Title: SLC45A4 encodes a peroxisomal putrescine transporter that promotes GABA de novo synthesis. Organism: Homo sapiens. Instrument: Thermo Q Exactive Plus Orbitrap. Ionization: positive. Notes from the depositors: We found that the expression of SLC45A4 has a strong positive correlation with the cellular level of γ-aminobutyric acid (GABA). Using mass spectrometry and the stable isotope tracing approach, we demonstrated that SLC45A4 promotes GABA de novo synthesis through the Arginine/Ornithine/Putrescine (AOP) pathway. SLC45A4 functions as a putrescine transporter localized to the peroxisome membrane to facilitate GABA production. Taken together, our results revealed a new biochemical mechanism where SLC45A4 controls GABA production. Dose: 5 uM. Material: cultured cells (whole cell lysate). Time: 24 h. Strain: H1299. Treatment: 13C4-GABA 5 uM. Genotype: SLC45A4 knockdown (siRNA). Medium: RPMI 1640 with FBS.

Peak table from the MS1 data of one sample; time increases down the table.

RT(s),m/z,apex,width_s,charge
85,524.371,1.2e5,4,-
85,391.777,1.0e5,4,-
85,240.027,5.3e4,40,-
85,266.172,4.9e4,4,-
85,186.024,1.0e5,23,-
85,478.763,8.7e4,8,-
85,726.560,7.1e4,3,-
85,371.264,6.4e4,3,-
85,331.208,5.1e4,7,-
86,104.107,1.4e5,21,-
86,181.105,5.3e4,15,-
86,436.944,5.0e4,9,-
86,445.383,4.0e4,2,-
86,356.990,8.1e4,27,-
86,211.012,6.6e4,25,-
86,200.128,4.8e4,7,-
86,224.051,4.4e4,4,-
86,262.113,4.0e4,2,-
86,223.052,6.8e4,18,-
86,174.149,5.3e4,5,-
87,207.989,7.1e4,14,-
87,424.963,6.6e4,13,-
87,248.965,6.1e4,11,-
87,318.504,6.0e4,3,-
87,354.941,5.7e4,18,-
87,180.951,5.2e4,25,-
87,520.917,5.1e4,16,-
87,503.976,5.0e4,10,-
87,198.055,4.5e4,4,-
87,231.254,8.2e4,11,-
87,284.206,7.5e4,7,-
87,491.772,5.4e4,5,-
87,112.112,4.9e4,11,-
87,388.253,4.5e4,5,-
87,339.970,2.4e5,15,-
87,226.047,1.4e5,18,-
87,224.000,9.1e4,18,-
87,168.052,8.3e4,25,-
87,207.078,6.7e4,23,-
87,282.949,6.4e4,13,-
87,161.110,6.1e4,44,-
87,413.969,5.7e4,18,-
87,397.966,4.9e4,17,-
88,340.021,2.6e5,14,-
88,578.959,1.6e5,12,-
88,257.192,7.7e4,17,-
88,80.989,7.1e4,16,-
88,572.942,5.2e4,11,-
88,536.949,5.1e4,4,-
88,574.921,4.9e4,11,-
88,245.136,4.4e4,5,-
88,106.972,4.1e4,3,-
88,184.971,1.2e5,14,-
88,224.009,1.1e5,16,-
88,218.108,7.0e4,10,-
88,169.133,3.6e4,5,-
88,297.007,2.6e5,26,-
88,248.004,1.1e5,13,-
88,261.130,9.7e4,13,-
88,322.005,9.2e4,21,-
88,265.177,8.7e4,14,-
88,383.986,7.2e4,13,-
88,228.971,5.9e4,21,-
88,213.970,5.4e4,32,-
88,286.948,4.4e4,17,-
88,272.200,4.0e4,3,-
89,343.010,1.2e5,14,-
89,202.019,1.0e5,18,-
89,92.071,9.3e4,15,-
89,405.994,8.3e4,13,-
89,74.061,7.3e4,41,-
89,166.048,5.4e4,20,-
89,299.995,4.8e4,10,-
89,146.165,2.7e5,12,-
89,323.002,2.0e5,12,-
89,284.010,7.9e4,19,-
89,281.951,7.6e4,17,-
89,584.976,6.5e4,12,-
89,366.013,5.9e4,13,-
89,344.227,5.3e4,6,-
89,331.003,4.9e4,5,-
89,341.012,4.3e4,24,-
89,189.052,3.9e4,3,-
89,414.953,2.0e5,16,-
89,112.979,1.6e5,23,-
89,460.962,6.5e4,15,-
89,678.906,6.3e4,11,-
89,215.977,4.8e4,15,-
89,285.948,4.4e4,4,-
89,192.138,3.9e4,6,-
89,281.029,2.0e5,27,-
89,157.083,1.3e5,10,-
89,342.960,1.1e5,16,-
89,474.974,8.2e4,13,-
89,187.999,8.0e4,16,-
89,183.011,5.6e4,18,-
90,440.002,1.8e5,19,1
90,380.997,1.6e5,15,-
90,378.959,1.3e5,21,-
90,325.036,1.1e5,21,-
90,208.075,1.1e5,25,-
90,282.025,9.9e4,9,-
90,264.985,8.4e4,12,-
90,556.978,6.7e4,12,-
90,362.982,5.9e4,24,-
90,286.941,5.6e4,13,-
90,147.991,4.2e4,4,-
90,330.008,4.0e4,3,-
90,245.042,2.3e5,20,-
90,480.978,2.2e5,16,1
90,316.985,1.6e5,15,-
90,301.983,1.6e5,18,-
90,457.959,1.1e5,18,-
90,240.002,9.2e4,22,-
90,184.024,9.1e4,24,-
90,486.995,8.1e4,13,-
90,112.087,5.9e4,16,-
90,660.961,5.4e4,7,-
90,516.000,5.0e4,11,-
90,181.981,2.4e5,15,-
90,537.982,9.5e4,14,-
90,274.975,8.1e4,20,-
90,299.986,8.0e4,13,-
90,243.045,7.3e4,18,-
90,196.004,6.1e4,40,-
90,129.139,4.8e4,7,-
90,500.949,4.5e4,7,-
90,262.113,4.2e4,3,-
90,356.939,3.8e4,2,-
90,185.059,3.6e4,4,-
90,102.968,3.5e4,3,-
91,242.046,9.2e4,18,-
91,264.977,4.7e4,11,-
91,97.992,1.8e5,22,-
91,106.087,1.7e5,24,-
91,398.988,1.6e5,13,-
91,176.996,1.4e5,20,-
91,189.018,1.4e5,26,-
91,249.001,1.1e5,15,-
91,101.071,1.0e5,29,-
91,195.044,8.9e4,25,-
91,261.047,8.8e4,13,-
91,178.123,6.8e4,29,-
91,198.951,5.7e4,20,-
91,116.071,5.4e4,39,-
91,602.920,4.4e4,6,-
91,207.081,3.9e4,4,-
91,216.027,3.4e4,5,-
91,227.069,2.0e5,18,-
91,188.175,1.7e5,17,-
91,134.117,1.7e5,28,-
91,208.025,1.6e5,19,-
91,332.990,7.1e4,14,-
91,324.987,6.4e4,14,-
91,127.087,6.4e4,40,-
91,113.071,3.9e4,22,-
91,144.032,3.6e4,5,-
91,182.974,3.6e4,8,-
92,142.035,2.1e5,26,-
92,307.062,1.0e5,21,-
92,243.053,8.5e4,15,-
92,596.903,7.4e4,14,-
92,237.944,6.1e4,21,-
92,182.982,5.7e4,9,-
92,383.010,5.0e4,11,-
92,299.039,4.1e4,6,-
92,223.173,4.0e4,6,-
92,177.007,2.5e5,16,-
92,165.001,1.5e5,19,-
92,142.006,8.6e4,21,-
92,283.015,7.8e4,18,-
92,315.963,6.9e4,26,-
92,115.087,6.6e4,31,-
92,176.023,5.2e4,15,-
92,348.038,4.5e4,9,-
92,140.999,7.4e4,17,-
92,89.079,6.9e4,31,-
93,183.061,1.9e5,28,-
93,141.998,1.2e5,23,-
93,365.018,9.5e4,15,-
93,125.025,8.0e4,22,-
93,237.028,7.4e4,12,-
93,244.066,7.3e4,11,-
93,150.112,6.7e4,20,-
93,86.097,6.3e4,31,-
93,162.005,4.9e4,21,-
93,357.988,4.7e4,2,-
93,159.999,4.1e4,10,-
93,188.128,3.8e4,14,-
93,186.043,2.1e5,18,-
93,152.948,1.7e5,18,-
93,185.045,1.6e5,14,-
93,300.024,9.7e4,19,-
93,359.991,9.2e4,16,-
93,154.946,8.9e4,15,-
93,129.052,8.6e4,12,-
93,562.981,7.0e4,14,-
93,318.504,4.7e4,5,-
93,139.050,4.3e4,26,-
93,101.079,4.2e4,32,-
